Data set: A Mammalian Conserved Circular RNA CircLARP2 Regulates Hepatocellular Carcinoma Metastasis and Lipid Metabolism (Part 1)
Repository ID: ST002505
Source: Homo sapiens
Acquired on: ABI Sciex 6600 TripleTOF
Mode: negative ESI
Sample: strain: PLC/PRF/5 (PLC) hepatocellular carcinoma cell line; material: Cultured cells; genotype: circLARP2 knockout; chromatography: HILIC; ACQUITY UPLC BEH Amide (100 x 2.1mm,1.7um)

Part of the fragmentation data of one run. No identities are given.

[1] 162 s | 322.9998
41.9990(40) 59.0129(60) 61.9865(20) 74.0270(20) 78.9206(100) 98.0599(20) 110.0269(20) 111.0167(40) 121.0232(20) 146.9616(20) 166.1624(40) 187.0813(20) 190.9546(40) 226.0445(20)

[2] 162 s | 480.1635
94.9281(15) 180.0265(15) 224.0630(15) 236.1000(75) 255.2305(100) 260.0752(15) 283.2552(45) 283.2741(30) 420.8947(15)

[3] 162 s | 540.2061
134.0452(25) 236.0827(50) 236.1000(25) 255.2260(100) 270.0605(25) 283.2599(25) 345.1356(25) 406.1201(25) 466.2804(25) 466.3229(25)

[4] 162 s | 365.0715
41.9972(26) 59.0140(100) 61.9910(50) 74.0282(50) 85.0313(26) 90.9392(50) 94.9268(26) 97.0427(26) 111.0197(50) 134.0470(50) 169.0987(76) 224.0716(50) 229.1310(100) 233.0978(50)

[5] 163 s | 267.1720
59.0129(40) 92.9277(100) 96.9652(40) 119.0405(20) 134.0437(40) 135.0493(40) 153.0693(20)

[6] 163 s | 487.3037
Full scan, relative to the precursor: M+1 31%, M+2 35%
59.0140(100) 119.9451(100)

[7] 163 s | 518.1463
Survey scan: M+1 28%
94.9254(6) 111.0197(35) 112.0213(6) 134.0486(100) 135.0477(6) 152.8851(6) 210.8388(6) 266.7986(6) 271.0615(34) 383.1388(6) 404.8442(6) 406.1118(28) 407.0298(6) 466.3263(6)

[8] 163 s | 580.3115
94.9227(19) 111.0197(56) 134.0486(38) 224.0695(19) 253.2121(38) 268.7899(19) 271.0753(19) 272.7900(19) 281.2465(56) 283.2412(19) 327.2241(38) 406.1288(56) 506.3285(100) 506.3443(19)

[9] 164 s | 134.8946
92.0264(2) 99.9262(100) 107.0393(5) 134.8958(24)

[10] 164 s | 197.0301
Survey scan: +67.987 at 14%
41.9990(60) 61.9898(100) 68.0001(20) 99.9248(60) 110.9974(20) 121.9975(40) 136.8860(20) 136.8925(20) 180.0152(20)

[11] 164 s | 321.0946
41.9990(12) 46.9957(100) 98.0599(47) 134.0420(23) 139.0862(12) 144.8672(12) 146.8646(12) 148.0419(23) 161.0724(12) 167.0856(12) 172.0477(12) 187.0986(23) 229.1075(23) 279.0896(23)

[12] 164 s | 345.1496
40.0195(3) 74.0246(18) 74.0330(5) 111.0537(5) 111.0626(5) 134.0469(100) 166.1280(8) 178.1217(5) 229.1245(5) 235.1467(32) 267.1313(5) 267.1704(8) 299.1562(5) 311.1512(5)
